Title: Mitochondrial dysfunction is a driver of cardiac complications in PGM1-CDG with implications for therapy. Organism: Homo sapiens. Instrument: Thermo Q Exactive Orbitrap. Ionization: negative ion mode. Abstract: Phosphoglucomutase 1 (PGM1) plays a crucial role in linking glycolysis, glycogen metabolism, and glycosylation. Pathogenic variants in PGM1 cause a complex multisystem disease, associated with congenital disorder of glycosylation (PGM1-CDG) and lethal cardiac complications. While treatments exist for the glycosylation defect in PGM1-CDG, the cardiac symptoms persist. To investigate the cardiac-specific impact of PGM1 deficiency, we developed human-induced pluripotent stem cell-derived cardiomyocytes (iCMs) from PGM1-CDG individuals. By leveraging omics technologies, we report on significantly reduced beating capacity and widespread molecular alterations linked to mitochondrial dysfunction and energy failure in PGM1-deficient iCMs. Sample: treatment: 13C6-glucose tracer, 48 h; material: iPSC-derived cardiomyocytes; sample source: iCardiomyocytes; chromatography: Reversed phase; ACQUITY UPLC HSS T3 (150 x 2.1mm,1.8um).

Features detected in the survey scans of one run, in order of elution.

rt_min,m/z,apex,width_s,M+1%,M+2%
28.27,265.228,1.9e6,13,19,-
28.27,320.199,1.5e6,17,-,-
28.27,347.233,6.0e5,13,-,-
28.29,252.161,2.1e6,11,17,-
28.29,328.224,1.4e6,16,16,-
28.29,439.318,7.2e5,16,-,-
28.29,428.285,6.4e5,14,-,-
28.30,429.334,4.8e5,17,-,-
28.32,337.286,3.9e6,12,21,-
28.33,310.238,3.1e6,10,17,-
28.33,220.134,1.6e6,12,12,-
28.35,264.197,5.9e6,13,16,-
28.35,294.207,1.3e6,14,17,-
28.36,358.259,4.7e6,14,20,-
28.36,427.282,2.5e6,16,-,-
28.36,309.207,2.1e6,9,18,-
28.36,313.078,7.2e5,11,-,-
28.36,287.234,4.9e5,11,-,-
28.37,130.944,1.6e7,4,-,-
28.37,285.207,2.5e6,10,18,-
28.38,463.318,1.7e6,12,29,-
28.38,361.270,6.2e5,13,-,-
28.41,130.944,1.6e7,19,-,-
28.41,332.223,1.2e6,13,24,-
28.42,371.328,4.5e6,13,23,-
28.43,392.364,7.0e5,11,-,-
28.43,452.386,6.6e5,10,-,-
28.44,419.105,7.2e5,32,-,-
28.46,407.292,1.7e6,16,27,-
28.46,254.213,8.8e5,10,-,-
28.47,141.017,1.4e7,38,-,-
28.47,169.018,1.2e6,317,-,-
28.48,314.233,4.4e6,10,17,-
28.48,425.302,4.1e6,12,25,-
28.48,270.207,1.7e6,13,18,-
28.49,351.265,1.6e7,11,21,2
28.49,128.108,2.2e6,13,-,-
28.49,222.150,1.3e6,14,-,-
28.51,269.212,1.5e6,11,18,-
28.52,349.285,6.6e5,20,-,-
28.53,453.370,9.4e6,13,26,5
28.53,393.348,5.2e6,17,25,-
28.53,326.242,6.4e5,12,-,-
28.53,355.296,6.1e5,13,-,-
28.53,328.240,2.0e6,13,-,-
28.53,257.212,6.5e5,12,-,-
28.53,435.323,4.7e5,13,-,-
28.54,75.009,4.6e6,2,-,-
28.54,89.025,3.8e6,2,-,-
28.54,117.019,1.4e6,2,-,-
28.54,117.056,6.6e5,17,-,-
28.54,327.231,4.9e5,6,-,-
28.54,114.020,4.8e5,5,-,-
28.55,533.433,7.4e5,11,36,-
28.55,429.326,6.2e5,14,41,-
28.56,266.212,1.3e7,16,17,-
28.56,312.218,2.5e6,16,-,-
28.56,393.275,2.0e6,14,-,-
28.56,302.189,1.6e6,14,22,33
28.59,185.155,2.4e6,13,12,-
28.59,423.286,1.5e6,13,26,-
28.59,363.265,1.4e6,13,-,-
28.59,451.318,1.1e6,25,-,-
28.59,326.243,7.5e5,13,-,-
28.59,467.313,5.7e5,24,-,-
28.59,195.139,4.7e5,10,-,-
28.60,362.197,8.5e5,10,-,-
28.62,346.202,3.1e6,14,24,-
28.63,233.155,4.3e6,12,17,-
28.63,378.265,5.0e5,16,-,-
28.64,411.286,2.7e6,56,22,-
28.65,369.276,4.4e6,14,21,-
28.65,370.260,1.7e6,12,24,-
28.65,309.254,9.0e5,14,-,-
28.66,477.334,1.9e6,13,31,-
28.66,417.312,5.9e5,12,-,-
28.67,350.233,1.4e6,17,22,-
28.67,322.238,8.0e5,24,-,-
28.68,401.302,1.0e6,13,25,-
28.68,578.491,5.3e5,24,-,-
28.69,342.228,1.1e7,13,18,-
28.69,464.302,1.2e6,12,27,-
28.70,302.233,1.0e6,14,-,-
28.70,493.365,8.6e5,18,32,-
28.72,429.297,9.5e5,25,28,-
28.72,323.234,7.7e5,14,-,-
28.73,234.186,1.8e6,10,-,-
28.74,423.323,1.1e6,37,28,-
28.75,299.234,2.5e6,14,15,-
28.75,295.239,9.0e5,12,-,-
28.76,398.291,1.3e6,26,27,-
28.76,457.329,5.9e5,12,-,-
28.77,354.264,2.0e6,25,21,15
28.77,371.255,1.2e6,19,-,-
28.77,384.275,1.2e6,22,-,-
28.80,415.318,1.6e6,27,-,-
28.80,262.181,1.1e6,10,-,-
28.81,130.944,1.4e7,6,-,-
28.81,352.249,2.9e6,14,20,-
28.81,444.308,2.0e6,17,24,-
